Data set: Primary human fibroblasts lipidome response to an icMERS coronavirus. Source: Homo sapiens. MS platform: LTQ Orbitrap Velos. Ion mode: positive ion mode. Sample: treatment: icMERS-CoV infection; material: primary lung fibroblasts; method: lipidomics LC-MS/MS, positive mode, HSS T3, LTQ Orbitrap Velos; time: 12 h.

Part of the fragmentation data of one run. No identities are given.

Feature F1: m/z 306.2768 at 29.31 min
    90.056 / 162
    124.015 / 152
    128.037 / 140
    136.129 / 288
    136.987 / 267
    161.202 / 142
    166.112 / 301
    167.199 / 112
    169.204 / 228
    179.160 / 143
    180.032 / 206
    182.198 / 163
    192.146 / 138
    200.982 / 206
    206.203 / 179
    220.933 / 155
    262.264 / 309
    263.068 / 188
    269.984 / 250
    278.315 / 344
    288.310 / 970
    289.127 / 1000

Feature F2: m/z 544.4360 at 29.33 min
    253.278 / 122
    357.243 / 104
    396.371 / 116
    398.274 / 186
    446.845 / 137
    457.736 / 146
    459.116 / 185
    473.386 / 136
    481.450 / 427
    484.961 / 224
    485.829 / 219
    486.821 / 100
    499.549 / 116
    501.408 / 139
    503.538 / 105
    508.663 / 174
    509.399 / 304
    512.481 / 129
    516.493 / 105
    526.462 / 853
    527.433 / 1000
    528.246 / 116

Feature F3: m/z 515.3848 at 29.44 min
    283.239 / 139
    295.366 / 97
    329.255 / 101
    341.396 / 133
    397.367 / 127
    398.171 / 99
    415.331 / 128
    427.475 / 96
    430.162 / 234
    431.078 / 88
    433.315 / 206
    441.456 / 200
    455.423 / 243
    456.465 / 245
    457.282 / 580
    459.304 / 539
    469.342 / 209
    479.244 / 334
    497.468 / 1000
    498.438 / 406
    506.403 / 202
    507.411 / 335

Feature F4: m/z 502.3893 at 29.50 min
    211.117 / 87
    287.351 / 53
    313.374 / 56
    331.234 / 292
    358.235 / 75
    386.332 / 51
    390.472 / 94
    400.488 / 53
    417.281 / 83
    428.508 / 63
    429.377 / 73
    442.221 / 172
    443.248 / 64
    443.939 / 60
    446.323 / 81
    457.403 / 525
    458.144 / 65
    458.752 / 58
    466.667 / 74
    467.493 / 525
    484.540 / 435
    485.503 / 1000

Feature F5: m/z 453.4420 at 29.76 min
    123.166 / 124
    125.131 / 150
    191.119 / 193
    233.183 / 280
    281.273 / 125
    309.311 / 106
    368.126 / 136
    369.212 / 278
    375.347 / 125
    379.416 / 280
    393.372 / 316
    394.965 / 221
    397.445 / 236
    398.446 / 129
    407.460 / 288
    408.456 / 289
    411.246 / 118
    417.396 / 293
    423.506 / 104
    434.802 / 301
    436.454 / 1000
    445.173 / 155

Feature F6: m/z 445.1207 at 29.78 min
    249.278 / 23
    307.194 / 108
    311.306 / 170
    312.341 / 40
    319.376 / 29
    325.311 / 36
    341.135 / 28
    359.314 / 21
    371.437 / 26
    375.443 / 30
    382.352 / 25
    385.335 / 68
    387.362 / 83
    400.447 / 23
    409.474 / 42
    426.365 / 26
    427.400 / 227
    429.083 / 1000
    436.972 / 41

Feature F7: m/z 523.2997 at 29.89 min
    115.082 / 21
    116.992 / 153
    193.066 / 132
    207.156 / 24
    221.085 / 113
    297.260 / 37
    309.233 / 111
    325.231 / 483
    399.939 / 25
    401.266 / 1000
    445.281 / 29
    505.308 / 40

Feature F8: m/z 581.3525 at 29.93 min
    248.060 / 117
    253.151 / 99
    255.226 / 158
    283.121 / 174
    285.287 / 139
    313.249 / 96
    415.423 / 163
    449.420 / 98
    508.589 / 98
    518.471 / 206
    521.271 / 564
    522.068 / 130
    523.386 / 257
    525.324 / 285
    537.394 / 167
    538.132 / 115
    546.343 / 225
    554.847 / 96
    563.515 / 788
    564.451 / 1000
    565.258 / 92
    572.512 / 153

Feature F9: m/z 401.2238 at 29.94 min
    289.099 / 104
    311.294 / 556
    312.298 / 151
    345.161 / 691
    401.224 / 1000

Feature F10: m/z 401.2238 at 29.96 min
    193.146 / 36
    201.142 / 33
    257.202 / 25
    311.318 / 1000
    312.354 / 348
    329.314 / 25
    340.680 / 20
    345.211 / 935
    346.208 / 100
    355.260 / 24
    356.980 / 20
    365.392 / 68
    383.457 / 187
    384.373 / 32

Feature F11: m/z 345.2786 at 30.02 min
    124.886 / 32
    135.111 / 25
    149.067 / 46
    163.134 / 27
    173.170 / 63
    191.125 / 31
    201.095 / 1000
    202.195 / 37
    215.264 / 41
    217.217 / 38
    219.190 / 165
    233.237 / 40
    247.151 / 20
    283.266 / 30
    289.156 / 319
    299.374 / 23
    327.387 / 185
    345.284 / 548

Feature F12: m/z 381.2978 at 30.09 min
    123.061 / 185
    137.066 / 120
    151.130 / 62
    164.984 / 53
    177.096 / 62
    195.116 / 83
    209.146 / 76
    227.210 / 65
    237.157 / 60
    247.290 / 64
    251.230 / 75
    253.281 / 55
    265.205 / 59
    279.192 / 82
    321.207 / 124
    335.325 / 169
    336.341 / 54
    337.904 / 89
    339.077 / 82
    345.406 / 252
    363.381 / 1000
    364.344 / 93
